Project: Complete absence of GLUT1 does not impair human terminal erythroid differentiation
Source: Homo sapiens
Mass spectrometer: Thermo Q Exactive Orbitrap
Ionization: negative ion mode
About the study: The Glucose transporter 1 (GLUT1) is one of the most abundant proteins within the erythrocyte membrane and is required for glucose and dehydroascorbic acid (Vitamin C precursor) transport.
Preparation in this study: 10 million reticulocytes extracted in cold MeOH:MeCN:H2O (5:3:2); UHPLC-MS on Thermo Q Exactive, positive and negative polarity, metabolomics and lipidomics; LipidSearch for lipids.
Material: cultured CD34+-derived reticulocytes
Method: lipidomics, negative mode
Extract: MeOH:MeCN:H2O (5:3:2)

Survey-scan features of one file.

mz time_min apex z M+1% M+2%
197.851 2.50 1.9e4 - - -
167.090 2.50 1.4e4 - - -
564.367 2.51 1.0e5 1 32 -
481.299 2.51 8.0e4 1 34 -
190.858 2.51 8.0e4 - - -
306.135 2.51 6.8e4 - - -
192.856 2.51 5.8e4 - - -
146.862 2.51 3.7e4 - - -
766.488 2.51 3.4e4 - - -
853.565 2.51 3.4e4 - - -
335.221 2.51 2.9e4 - - -
790.451 2.51 2.8e4 - - -
650.405 2.51 2.7e4 - - -
477.359 2.51 2.1e4 - - -
211.946 2.51 1.7e4 - - -
168.835 2.51 1.6e4 - - -
466.294 2.51 9.8e4 - - -
492.345 2.51 5.5e4 - - -
752.436 2.51 5.5e4 - - -
501.366 2.51 4.2e4 - - -
389.270 2.51 3.2e4 - - -
604.362 2.51 2.7e4 - - -
896.543 2.51 2.1e4 - - -
195.855 2.51 1.8e4 - - -
165.836 2.51 1.4e4 - - -
592.362 2.52 1.0e5 - - -
594.378 2.52 9.4e4 1 31 -
678.399 2.52 6.7e4 1 36 -
144.865 2.52 5.1e4 - - -
780.468 2.52 4.5e4 - - -
690.399 2.52 4.0e4 - - -
720.446 2.52 3.2e4 - - -
758.426 2.52 3.0e4 - - -
648.388 2.52 1.9e4 - - -
299.026 2.52 1.6e4 - - -
201.858 2.52 1.4e4 - - -
325.079 2.53 1.5e5 - - -
795.462 2.53 1.3e5 1 61 -
524.372 2.53 4.6e4 - - -
719.513 2.53 3.6e4 - - -
170.832 2.53 2.6e4 - - -
415.322 2.53 2.0e4 - - -
782.481 2.53 1.6e4 - - -
669.401 2.53 1.4e5 1 44 -
477.265 2.53 9.4e4 - - -
504.310 2.53 7.4e4 - - -
325.275 2.53 5.8e4 - - -
537.359 2.53 5.4e4 - - -
463.285 2.53 4.6e4 - - -
426.359 2.53 4.4e4 - - -
724.477 2.53 3.0e4 - - -
704.415 2.53 2.9e4 - - -
288.182 2.53 2.0e4 - - -
325.286 2.54 1.3e5 - - -
388.282 2.54 1.3e5 - - -
732.397 2.54 9.8e4 - - -
554.383 2.54 8.4e4 - - -
442.390 2.54 4.5e4 - - -
652.384 2.54 4.2e4 - - -
341.306 2.54 3.5e4 - - -
478.330 2.54 2.5e4 - - -
507.369 2.54 2.5e4 - - -
185.092 2.54 2.2e4 - - -
209.093 2.54 1.4e4 - - -
464.315 2.55 1.9e5 1 27 -
421.296 2.55 1.5e5 - - -
836.567 2.55 1.5e5 1 44 -
524.351 2.55 1.2e5 1 29 -
349.242 2.55 5.1e4 - - -
794.484 2.55 3.6e4 - - -
411.348 2.55 2.6e4 - - -
796.498 2.55 2.4e4 - - -
168.002 2.55 2.0e4 - - -
159.065 2.55 1.6e4 - - -
790.439 2.56 1.4e5 - - -
399.323 2.56 1.1e5 - - -
575.341 2.56 5.9e4 - - -
323.220 2.56 4.3e4 - - -
471.333 2.56 3.8e4 - - -
219.175 2.56 3.4e4 - - -
150.001 2.56 2.0e4 - - -
491.317 2.57 2.0e5 - - -
433.332 2.57 2.0e5 1 36 -
478.294 2.57 9.2e4 - - -
381.337 2.57 9.2e4 1 28 -
734.461 2.57 6.8e4 1 42 -
562.352 2.57 6.4e4 - - -
365.219 2.57 6.3e4 - - -
413.291 2.57 5.9e4 - - -
306.201 2.57 3.7e4 - - -
953.561 2.57 3.0e4 - - -
225.149 2.57 1.9e4 - - -
908.587 2.58 1.6e5 1 47 -
712.442 2.58 1.3e5 - - -
361.236 2.58 1.3e5 - - -
632.394 2.58 7.4e4 - - -
666.398 2.58 7.2e4 - - -
852.560 2.58 6.5e4 1 84 -
725.427 2.58 6.4e4 - - -
624.389 2.58 6.4e4 - - -
862.544 2.58 5.0e4 - - -
876.524 2.58 4.7e4 - - -
209.129 2.58 4.6e4 - - -
951.545 2.58 3.1e4 - - -
906.571 2.60 1.2e5 1 54 -
680.416 2.60 1.0e5 - - -
371.066 2.60 1.0e5 - - -
759.337 2.60 8.8e4 - - -
548.416 2.60 7.9e4 - - -
948.580 2.60 6.8e4 - - -
667.356 2.60 4.7e4 - - -
650.365 2.60 3.7e4 - - -
968.194 2.60 3.3e4 - - -
171.113 2.60 2.9e4 - - -
241.144 2.60 2.8e4 - - -
706.429 2.60 2.6e4 - - -
876.561 2.60 2.5e4 - - -
790.487 2.60 2.3e4 - - -
150.055 2.60 2.3e4 - - -
153.091 2.60 2.2e4 - - -
674.402 2.60 2.0e4 - - -
701.427 2.61 1.7e5 1 51 -
745.454 2.61 1.6e5 1 53 -
716.401 2.61 1.2e5 1 59 -
596.356 2.61 1.1e5 - - -
874.508 2.61 5.3e4 - - -
406.273 2.61 5.2e4 - - -
560.333 2.61 5.0e4 - - -
904.556 2.61 4.4e4 1 57 -
452.315 2.61 3.8e4 - - -
155.081 2.61 3.6e4 - - -
453.169 2.61 3.5e4 - - -
489.250 2.61 3.5e4 - - -
186.113 2.61 2.8e4 - - -
732.445 2.61 2.8e4 - - -
168.066 2.61 2.2e4 - - -
341.197 2.62 1.6e5 - - -
570.343 2.62 1.6e5 1 44 -
450.299 2.62 1.4e5 - - -
435.324 2.62 1.4e5 - - -
754.489 2.62 1.2e5 - - -
301.217 2.62 1.1e5 - - -
888.560 2.62 1.0e5 1 42 -
636.387 2.62 7.7e4 - - -
485.348 2.62 6.8e4 - - -
467.286 2.62 5.4e4 - - -
148.076 2.62 4.4e4 - - -
792.504 2.62 3.6e4 - - -
425.185 2.62 3.5e4 - - -
744.444 2.62 2.7e4 - - -
802.488 2.62 2.7e4 - - -
225.124 2.62 2.5e4 - - -
143.990 2.62 2.1e4 - - -
154.097 2.62 2.1e4 - - -
864.561 2.63 2.1e5 1 60 -
608.394 2.63 1.3e5 1 37 -
221.129 2.63 2.6e4 - - -
176.082 2.63 2.2e4 - - -
610.409 2.65 1.4e5 1 35 -
638.404 2.65 8.5e4 - - -
577.375 2.65 7.1e4 - - -
724.478 2.65 6.5e4 1 37 -
650.404 2.65 6.5e4 - - -
709.449 2.65 5.1e4 - - -
439.306 2.65 4.5e4 - - -
618.378 2.65 3.2e4 - - -
225.149 2.65 2.9e4 - - -
168.002 2.65 2.4e4 - - -
250.145 2.65 2.0e5 - - -
604.362 2.65 4.9e4 - - -
506.325 2.66 6.7e4 - - -
667.421 2.66 3.0e4 - - -
373.045 2.66 2.7e4 - - -
499.364 2.67 1.1e5 - - -
860.527 2.67 6.0e4 1 57 -
241.056 2.67 5.5e4 - - -
629.442 2.67 3.7e4 - - -
173.881 2.67 3.1e4 - - -
958.602 2.67 3.1e4 - - -
298.047 2.67 3.0e4 - - -
804.503 2.67 2.9e4 - - -
519.297 2.67 2.5e4 - - -
219.977 2.67 2.5e4 - - -
283.191 2.67 2.0e4 - - -
353.210 2.67 1.8e5 - - -
209.948 2.67 1.5e5 - - -
198.904 2.67 1.5e5 - - -
722.462 2.67 1.5e5 - - -
858.513 2.67 1.3e5 1 47 -
323.221 2.67 1.3e5 - - -
606.378 2.67 1.2e5 1 42 -
669.459 2.67 1.1e5 1 55 -
361.247 2.67 1.1e5 - - -
413.222 2.67 8.8e4 - - -
419.239 2.67 8.4e4 - - -
256.247 2.67 7.3e4 - - -
871.474 2.67 5.5e4 - - -
412.343 2.67 5.4e4 - - -
744.141 2.67 3.8e4 - - -
173.081 2.67 3.4e4 - - -
